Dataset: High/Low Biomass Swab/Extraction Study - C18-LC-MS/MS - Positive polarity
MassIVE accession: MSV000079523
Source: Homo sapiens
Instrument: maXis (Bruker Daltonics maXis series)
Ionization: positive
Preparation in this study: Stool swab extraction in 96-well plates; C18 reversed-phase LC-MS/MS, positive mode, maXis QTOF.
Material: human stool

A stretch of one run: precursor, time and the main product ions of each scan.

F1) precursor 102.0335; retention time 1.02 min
ms2 = [(78.911,19),(79.018,75),(80.020,24),(81.012,15),(82.023,25),(84.958,31),(88.023,75),(89.023,23),(90.018,5),(90.985,5),(97.028,100),(99.927,14),(100.031,16),(100.132,11)]

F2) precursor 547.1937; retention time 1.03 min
ms2 = [(222.243,12),(233.082,34),(250.905,13),(267.099,11),(271.085,15),(293.025,11),(294.047,10),(295.135,13),(308.048,10),(323.171,10),(330.945,10),(337.107,100),(337.188,11),(338.110,21),(371.081,11),(377.074,12),(409.940,10),(435.091,15),(471.725,10),(500.068,13),(526.995,11),(544.338,12)]

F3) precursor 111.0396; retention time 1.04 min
ms2 = [(79.013,81),(88.026,52),(97.027,67),(99.015,79),(100.031,91),(106.034,100),(111.038,41)]

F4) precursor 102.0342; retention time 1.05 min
ms2 = [(79.016,45),(84.961,49),(85.069,7),(88.025,100),(91.025,30),(97.033,18)]

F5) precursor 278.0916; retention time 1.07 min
ms2 = [(115.078,27),(116.073,28),(139.056,27),(145.063,29),(149.021,47),(150.062,32),(162.994,28),(165.126,25),(173.051,62),(189.133,31),(190.053,29),(191.057,47),(204.024,27),(214.953,33),(219.054,100),(219.180,29),(220.096,37),(233.076,40),(237.064,100),(251.077,35),(254.911,30),(270.136,28)]

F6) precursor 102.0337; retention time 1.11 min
ms2 = [(79.018,100),(84.958,28),(88.023,96),(88.071,5),(88.108,10),(88.121,3),(97.028,66),(99.977,7),(100.130,3)]

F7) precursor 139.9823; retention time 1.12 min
ms2 = [(82.026,45),(84.962,49),(91.112,23),(93.040,34),(95.975,33),(97.029,35),(97.065,90),(97.964,37),(99.085,37),(107.017,35),(112.961,26),(113.963,40),(114.022,46),(116.913,33),(116.960,30),(116.980,43),(117.969,37),(118.046,52),(121.045,58),(121.967,39),(123.078,35),(139.983,100)]

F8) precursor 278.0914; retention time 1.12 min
ms2 = [(106.038,33),(112.993,46),(116.073,30),(127.049,30),(129.074,26),(149.024,57),(163.022,30),(163.073,37),(186.124,29),(189.128,31),(191.059,44),(202.053,32),(205.100,28),(207.058,27),(219.053,100),(219.174,31),(229.076,28),(237.063,80),(238.082,31),(249.072,29),(252.093,32),(273.023,29)]

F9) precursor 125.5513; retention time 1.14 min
ms2 = [(79.017,64),(84.960,100),(88.024,65),(91.954,33),(94.033,38),(97.004,43),(97.064,50),(107.062,53),(109.098,49),(111.009,40),(115.025,62),(115.039,50),(115.056,59),(116.971,40)]

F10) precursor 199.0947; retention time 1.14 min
ms2 = [(79.054,33),(84.964,39),(97.064,27),(121.057,43),(125.062,33),(129.024,29),(138.087,22),(140.957,34),(149.044,29),(152.957,36),(155.015,100),(155.107,32),(159.965,24),(162.984,30),(166.057,40),(180.947,37),(181.006,43),(185.097,28),(189.065,31),(196.044,38),(197.012,30),(199.094,53)]

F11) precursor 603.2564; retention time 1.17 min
ms2 = [(181.033,20),(201.025,21),(203.213,21),(260.153,19),(261.113,33),(271.078,20),(280.045,19),(286.130,23),(290.146,24),(319.106,38),(337.097,28),(350.038,20),(365.137,100),(366.135,38),(367.149,46),(384.040,21),(429.135,29),(449.027,22),(550.986,21),(551.527,21),(581.057,21),(599.027,21)]

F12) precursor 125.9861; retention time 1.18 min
ms2 = [(79.015,47),(84.958,100),(85.067,35),(96.035,48),(97.029,65),(102.991,61),(108.091,50),(113.961,46),(118.033,37),(124.028,52),(125.987,48)]

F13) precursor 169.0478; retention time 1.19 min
ms2 = [(84.960,71),(93.073,49),(98.957,67),(106.040,52),(109.061,53),(109.104,71),(112.987,62),(116.969,80),(126.964,69),(128.107,47),(132.968,68),(140.054,49),(140.983,49),(141.976,60),(144.962,51),(148.997,73),(151.077,50),(157.044,58),(158.040,57),(160.008,63),(165.093,47),(167.053,100)]

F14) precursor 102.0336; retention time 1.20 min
ms2 = [(79.018,79),(80.018,12),(82.016,11),(84.959,9),(88.023,100),(88.080,2),(97.028,23),(98.029,10),(100.033,10)]

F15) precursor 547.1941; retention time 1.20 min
ms2 = [(105.033,16),(149.095,14),(164.034,16),(169.022,16),(178.896,15),(207.942,14),(233.077,38),(233.129,16),(250.993,17),(292.035,15),(315.119,14),(337.054,23),(337.106,100),(338.107,46),(339.158,16),(353.073,14),(367.137,18),(408.110,14),(447.117,17),(454.822,16),(527.004,18),(527.159,15)]

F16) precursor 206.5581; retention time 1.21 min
ms2 = [(97.064,38),(104.911,39),(105.035,78),(112.084,42),(121.092,37),(140.087,54),(141.976,45),(143.075,41),(147.057,52),(154.059,41),(171.062,45),(177.062,54),(178.997,39),(180.002,54),(185.078,46),(188.025,49),(188.069,74),(190.075,46),(195.045,100),(197.009,42),(197.051,62),(200.107,39)]

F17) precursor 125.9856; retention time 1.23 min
ms2 = [(82.980,26),(84.961,100),(85.063,27),(85.947,26),(97.027,27),(97.064,31),(99.083,33),(102.975,29),(108.988,21),(109.065,24),(112.029,22),(113.058,26),(115.024,26),(125.982,48)]

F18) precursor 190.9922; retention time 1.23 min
ms2 = [(84.962,30),(102.053,24),(105.964,27),(114.969,23),(121.966,21),(125.989,22),(126.959,27),(130.085,23),(130.101,34),(131.929,28),(131.961,23),(133.976,21),(141.981,22),(143.996,22),(144.061,31),(146.040,26),(150.972,28),(166.982,29),(167.972,100),(168.979,31),(169.982,36),(174.094,22)]

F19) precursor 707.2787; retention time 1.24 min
ms2 = [(145.051,11),(146.044,13),(170.062,9),(233.080,10),(235.054,10),(258.095,12),(270.028,11),(305.857,9),(365.137,100),(365.200,10),(366.142,42),(367.137,15),(371.788,11),(391.943,12),(406.353,11),(407.059,9),(417.953,11),(445.038,9),(504.582,10),(532.215,9),(630.096,10),(687.544,10)]

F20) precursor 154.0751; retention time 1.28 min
ms2 = [(87.027,19),(90.060,28),(91.053,33),(96.033,25),(100.992,40),(105.038,31),(113.965,29),(114.046,29),(129.024,57),(135.023,40),(136.108,30),(137.112,28),(139.012,34),(140.057,46),(140.974,24),(141.059,51),(145.018,24),(147.031,27),(154.074,100)]

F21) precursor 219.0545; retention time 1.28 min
ms2 = [(86.058,25),(105.034,44),(112.993,24),(124.989,25),(143.996,27),(151.077,28),(154.077,100),(165.039,22),(173.047,50),(176.928,25),(184.098,22),(185.078,23),(191.062,99),(191.200,20),(192.065,23),(195.051,30),(197.016,25),(202.140,23),(207.031,27),(209.069,31),(212.961,28),(219.051,75)]

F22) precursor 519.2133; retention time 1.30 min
ms2 = [(118.070,5),(132.077,7),(139.054,4),(144.080,6),(146.062,11),(159.089,8),(175.983,4),(188.071,100),(189.074,11),(190.078,4),(203.244,4),(205.098,67),(206.102,12),(208.106,4),(235.088,6),(261.051,5),(270.050,5),(273.079,5),(315.208,4),(353.114,5),(370.027,4),(454.106,4)]

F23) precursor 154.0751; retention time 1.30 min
ms2 = [(95.046,20),(95.084,23),(96.039,38),(98.994,26),(100.988,17),(104.025,20),(105.039,75),(106.990,18),(109.040,38),(109.066,21),(112.991,27),(113.048,20),(114.043,23),(127.105,26),(129.033,23),(131.970,22),(135.041,28),(136.104,22),(141.073,30),(144.026,55),(145.021,27),(154.076,100)]

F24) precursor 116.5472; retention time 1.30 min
ms2 = [(80.948,63),(82.012,75),(84.896,53),(89.059,66),(96.031,80),(98.958,53),(100.992,33),(105.040,100),(105.113,26),(114.042,88)]

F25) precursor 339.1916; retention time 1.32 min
ms2 = [(113.906,3),(144.084,5),(146.061,12),(147.064,4),(157.080,4),(159.092,7),(160.079,3),(173.814,3),(188.071,100),(188.107,3),(189.073,14),(191.129,3),(204.877,3),(205.098,88),(206.101,12),(207.106,4),(272.041,4),(274.912,3),(293.055,3),(334.721,3),(337.106,13),(337.202,3)]

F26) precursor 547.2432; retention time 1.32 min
ms2 = [(146.064,12),(159.096,8),(170.060,6),(172.112,7),(187.869,6),(188.072,100),(189.073,21),(190.079,7),(205.097,79),(206.097,11),(207.117,6),(233.082,8),(269.875,6),(279.072,8),(298.891,9),(310.138,6),(337.104,26),(338.104,13),(339.116,7),(365.136,10),(483.932,6),(527.383,8)]

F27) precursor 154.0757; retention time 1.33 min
ms2 = [(91.055,26),(95.086,21),(96.033,28),(105.038,24),(106.038,21),(106.992,24),(107.087,22),(109.105,41),(111.084,25),(113.075,31),(119.031,29),(125.060,22),(130.022,27),(130.045,21),(130.983,21),(132.057,27),(136.120,21),(137.026,20),(137.103,20),(142.994,26),(151.038,21),(154.074,100)]

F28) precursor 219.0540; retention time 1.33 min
ms2 = [(86.098,34),(105.035,48),(126.989,41),(130.027,37),(147.115,42),(154.083,34),(160.992,36),(161.066,33),(161.920,35),(172.091,45),(173.045,57),(175.061,40),(182.021,41),(182.813,34),(191.060,58),(195.046,77),(195.080,42),(197.042,34),(198.104,39),(209.068,63),(215.024,34),(219.055,100)]

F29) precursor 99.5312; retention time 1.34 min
ms2 = [(87.514,81),(87.556,14),(88.020,18),(90.523,70),(97.027,40),(97.529,48),(99.530,100)]

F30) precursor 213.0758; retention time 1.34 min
ms2 = [(84.961,31),(95.061,35),(99.085,28),(107.065,29),(125.064,100),(125.987,30),(138.034,35),(144.000,52),(149.058,41),(151.039,68),(152.047,30),(153.052,27),(155.055,30),(162.011,32),(165.053,50),(190.138,39),(191.063,30),(193.062,30),(195.073,59),(195.140,34),(196.031,28),(213.079,87)]

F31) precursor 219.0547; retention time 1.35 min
ms2 = [(76.037,28),(97.993,39),(105.034,86),(111.046,28),(113.967,29),(129.022,94),(145.032,29),(147.031,32),(173.051,45),(174.050,40),(180.034,38),(185.866,33),(191.061,41),(192.089,29),(194.945,58),(195.049,94),(197.010,45),(209.062,29),(212.103,38),(215.032,29),(216.945,35),(219.057,100)]

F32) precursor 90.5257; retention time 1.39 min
ms2 = [(79.017,43),(81.518,45),(87.503,22),(88.022,100)]

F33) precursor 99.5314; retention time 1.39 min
ms2 = [(79.015,58),(87.007,65),(88.025,74),(97.027,100),(97.989,52)]

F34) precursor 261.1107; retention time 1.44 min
ms2 = [(84.043,9),(86.095,27),(90.054,8),(125.099,11),(132.102,8),(143.108,26),(162.006,8),(162.077,22),(166.078,13),(169.078,8),(179.005,8),(180.097,10),(198.112,16),(199.064,10),(203.044,8),(209.076,9),(215.133,9),(220.095,10),(227.073,10),(237.083,8),(244.124,9),(261.111,100)]

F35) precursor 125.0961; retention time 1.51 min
ms2 = [(84.962,30),(95.083,31),(104.013,38),(104.033,35),(107.078,36),(113.033,32),(123.027,39),(125.094,100)]

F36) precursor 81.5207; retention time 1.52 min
ms2 = [(79.019,100)]

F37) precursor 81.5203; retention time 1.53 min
ms2 = [(79.017,100)]

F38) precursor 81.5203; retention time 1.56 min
ms2 = [(79.017,100)]

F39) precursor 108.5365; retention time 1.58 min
ms2 = [(87.005,100),(97.021,81),(97.987,76),(98.867,38)]

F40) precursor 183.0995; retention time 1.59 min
ms2 = [(97.969,9),(98.972,4),(100.953,4),(111.089,4),(125.058,5),(126.982,5),(133.987,4),(135.101,4),(141.960,13),(141.979,5),(142.959,4),(143.954,4),(156.069,4),(159.968,8),(160.977,4),(161.975,4),(162.011,4),(165.059,7),(165.090,5),(172.054,4),(175.087,4),(183.100,100)]

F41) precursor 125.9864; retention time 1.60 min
ms2 = [(84.046,56),(84.960,47),(85.943,32),(97.963,39),(106.022,58),(107.086,100)]

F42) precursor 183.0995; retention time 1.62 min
ms2 = [(84.964,3),(93.081,4),(97.969,9),(113.964,3),(124.044,3),(125.051,3),(131.092,3),(137.096,3),(139.162,3),(141.056,3),(141.958,18),(142.059,3),(142.960,3),(142.975,4),(150.050,3),(155.071,6),(158.972,4),(159.968,7),(165.052,5),(165.092,5),(181.086,3),(183.100,100)]

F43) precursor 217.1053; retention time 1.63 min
ms2 = [(105.032,86),(107.044,34),(137.989,47),(141.087,68),(167.083,33),(175.933,35),(179.008,37),(186.043,38),(191.063,38),(191.126,36),(194.938,39),(195.053,71),(197.011,34),(197.028,44),(199.065,35),(201.118,41),(205.079,45),(207.060,43),(207.985,37),(212.068,53),(212.956,34),(217.106,100)]

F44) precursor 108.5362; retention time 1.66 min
ms2 = [(87.005,100),(95.026,70),(97.029,69),(99.005,93)]

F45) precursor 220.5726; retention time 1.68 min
ms2 = [(84.043,42),(97.102,31),(99.029,38),(106.032,33),(123.043,45),(137.024,32),(143.994,43),(160.993,100),(161.063,35),(163.075,32),(167.073,36),(178.998,35),(180.797,39),(181.079,45),(186.116,32),(191.011,32),(196.044,48),(203.089,39),(209.042,41),(209.069,45),(215.026,32),(219.045,57)]

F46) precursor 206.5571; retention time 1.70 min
ms2 = [(83.049,46),(84.956,38),(105.032,70),(117.035,52),(117.053,45),(138.069,42),(141.028,60),(143.002,43),(143.999,54),(147.050,54),(148.057,57),(150.984,39),(158.012,35),(166.963,51),(166.983,37),(172.078,41),(174.073,34),(179.000,80),(183.074,41),(190.075,38),(195.052,100),(197.017,36)]

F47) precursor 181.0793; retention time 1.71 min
ms2 = [(91.057,43),(100.944,43),(113.965,40),(121.064,38),(124.050,78),(130.031,42),(131.003,53),(139.984,61),(141.957,100),(147.067,40),(151.067,51),(155.047,46),(157.054,50),(159.970,53),(162.003,46),(163.007,40),(163.063,41),(163.088,49),(164.118,39),(171.080,45),(173.044,43),(179.053,44)]

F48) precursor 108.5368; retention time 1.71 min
ms2 = [(87.005,86),(88.020,100),(97.031,87),(98.013,72),(99.011,69)]

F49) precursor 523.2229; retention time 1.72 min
ms2 = [(141.030,16),(165.082,15),(181.063,17),(211.099,16),(213.045,15),(267.161,13),(275.034,13),(285.148,15),(289.087,15),(290.996,13),(295.050,16),(331.219,15),(337.102,28),(350.060,13),(351.207,13),(365.135,100),(366.138,20),(367.156,16),(367.206,12),(377.070,13),(457.152,16),(506.275,14)]

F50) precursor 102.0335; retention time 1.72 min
ms2 = [(78.957,18),(78.999,21),(79.018,51),(79.912,14),(80.063,10),(84.955,4),(84.971,2),(87.985,20),(88.023,100),(91.041,16),(97.028,23),(98.028,25),(99.874,9),(99.923,9)]

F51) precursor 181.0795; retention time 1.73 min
ms2 = [(105.033,46),(124.049,84),(130.065,32),(131.001,27),(135.117,33),(137.056,30),(139.047,60),(141.089,40),(141.961,100),(141.993,27),(142.065,39),(150.031,27),(155.065,47),(157.052,31),(158.978,28),(159.970,33),(164.995,53),(166.054,37),(167.046,37),(173.020,29),(173.046,36),(176.049,38)]

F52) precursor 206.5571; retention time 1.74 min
ms2 = [(82.924,49),(84.081,35),(105.032,100),(106.034,38),(111.004,36),(119.092,57),(152.064,39),(160.990,62),(161.058,47),(167.083,46),(172.067,60),(179.003,31),(183.155,50),(184.992,48),(186.083,53),(188.060,50),(188.142,37),(195.051,48),(195.080,43),(197.012,42),(199.018,48),(204.050,45)]

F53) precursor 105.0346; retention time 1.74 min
ms2 = [(77.037,62),(78.041,55),(88.024,55),(95.046,35),(105.032,100)]

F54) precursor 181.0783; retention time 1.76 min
ms2 = [(75.890,42),(84.958,45),(97.968,89),(113.967,45),(123.041,40),(124.050,99),(127.085,55),(132.077,54),(141.960,53),(150.821,44),(151.060,46),(153.019,42),(157.049,57),(157.975,49),(158.037,50),(158.971,40),(159.970,100),(163.007,44),(163.940,42),(166.054,55),(171.085,53),(174.191,50)]

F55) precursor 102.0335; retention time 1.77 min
ms2 = [(79.016,49),(79.979,12),(84.960,34),(84.999,18),(87.998,44),(88.021,100),(97.008,30),(97.032,60),(99.868,15),(100.090,19)]

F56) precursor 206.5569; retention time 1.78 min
ms2 = [(93.071,45),(96.031,47),(105.033,100),(120.077,43),(123.071,41),(125.093,43),(126.051,55),(148.115,41),(149.097,42),(159.086,43),(162.054,50),(164.991,44),(165.013,55),(176.973,42),(181.051,51),(184.000,48),(184.044,42),(194.101,47),(195.047,76),(195.135,47),(197.013,42),(204.047,51)]

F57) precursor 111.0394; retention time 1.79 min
ms2 = [(83.049,6),(87.004,37),(88.022,43),(90.005,23),(96.006,27),(97.028,100),(99.009,24),(100.031,22),(100.892,4),(105.013,25),(108.015,21),(111.038,25)]

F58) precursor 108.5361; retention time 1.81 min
ms2 = [(76.623,43),(87.003,37),(87.838,4),(95.032,46),(97.029,35),(98.446,28),(98.512,100),(98.561,16),(98.616,25),(98.669,51)]

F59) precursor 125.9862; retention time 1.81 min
ms2 = [(78.997,17),(79.061,17),(84.960,100),(97.066,33),(99.991,9),(107.083,24),(107.099,8),(115.027,35),(116.919,22),(125.987,39)]

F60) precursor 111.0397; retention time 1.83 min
ms2 = [(79.031,44),(87.001,46),(88.021,64),(97.028,100),(99.015,86),(100.033,61),(108.017,50)]
